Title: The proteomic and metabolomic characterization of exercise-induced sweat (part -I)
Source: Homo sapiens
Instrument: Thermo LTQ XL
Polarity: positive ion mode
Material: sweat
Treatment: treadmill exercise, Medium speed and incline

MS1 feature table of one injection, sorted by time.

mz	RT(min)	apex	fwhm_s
186.887	18.64	1.2e5	2
74.060	18.67	1.0e5	2
87.091	18.70	1.3e5	4
86.096	18.70	1.1e5	5
217.104	18.72	1.1e5	2
195.122	18.75	1.2e5	6
83.060	18.83	1.0e5	4
124.086	18.92	1.3e5	2
217.105	18.92	1.1e5	2
195.123	18.94	9.4e4	1
217.104	18.96	1.1e5	2
87.091	18.98	1.3e5	3
124.086	19.00	1.3e5	5
195.123	19.02	1.2e5	5
186.870	19.02	1.2e5	1
74.060	19.03	1.4e5	2
87.091	19.05	1.4e5	2
74.060	19.07	1.3e5	4
87.091	19.15	1.3e5	2
86.096	19.17	9.0e4	2
124.086	19.23	1.2e5	3
73.076	19.23	1.0e5	4
124.087	19.35	9.8e4	2
195.123	19.35	1.2e5	4
87.091	19.40	1.2e5	4
73.076	19.45	9.6e4	2
186.874	19.49	1.3e5	2
195.122	19.52	1.2e5	2
86.096	19.52	1.1e5	3
124.087	19.53	1.3e5	12
86.096	19.57	9.9e4	2
217.105	19.58	1.2e5	2
186.902	19.61	1.1e5	1
72.081	19.66	8.1e4	1
75.100	19.67	1.2e5	2
217.104	19.67	1.3e5	1
87.091	19.68	1.1e5	5
83.060	19.70	1.1e5	2
195.123	19.71	1.2e5	2
86.096	19.73	7.7e4	1
186.888	19.74	1.2e5	2
195.122	19.75	1.1e5	3
87.091	19.78	1.1e5	4
186.866	19.79	1.2e5	1
83.060	19.81	7.7e4	2
186.848	19.87	9.9e4	1
75.100	19.90	1.2e5	2
195.123	19.96	1.0e5	1
186.896	19.97	1.0e5	2
83.060	19.97	8.7e4	2
72.080	20.12	1.1e5	2
90.091	20.13	1.2e5	2
86.096	20.13	1.0e5	2
195.122	20.15	9.3e4	2
86.096	20.20	1.3e5	4
87.091	20.26	1.2e5	5
217.105	20.30	1.0e5	1
74.060	20.36	1.3e5	8
195.122	20.39	1.3e5	5
124.087	20.42	1.3e5	12
74.060	20.49	1.2e5	8
87.091	20.50	1.2e5	5
124.087	20.50	1.2e5	3
86.096	20.50	1.1e5	2
73.075	20.51	8.4e4	1
86.096	20.56	9.1e4	1
74.060	20.56	1.3e5	4
72.081	20.56	7.1e4	2
87.091	20.57	1.1e5	1
124.087	20.59	1.3e5	6
195.122	20.60	8.4e4	1
90.055	20.61	1.2e5	3
87.092	20.62	1.3e5	9
90.055	20.67	1.3e5	2
195.123	20.74	1.1e5	2
83.060	20.74	1.1e5	2
186.873	20.79	1.3e5	1
87.091	20.83	1.1e5	4
186.875	20.86	1.4e5	1
124.087	20.87	1.3e5	6
195.122	20.91	1.0e5	2
83.060	20.95	9.3e4	2
124.087	21.06	1.2e5	4
195.121	21.09	8.6e4	1
87.091	21.11	1.2e5	7
87.091	21.18	1.3e5	4
195.123	21.20	1.1e5	3
83.060	21.20	1.1e5	2
74.060	21.25	1.3e5	5
72.081	21.27	7.7e4	1
217.103	21.29	1.1e5	1
74.060	21.35	1.3e5	2
73.076	21.37	8.2e4	1
195.122	21.40	1.2e5	1
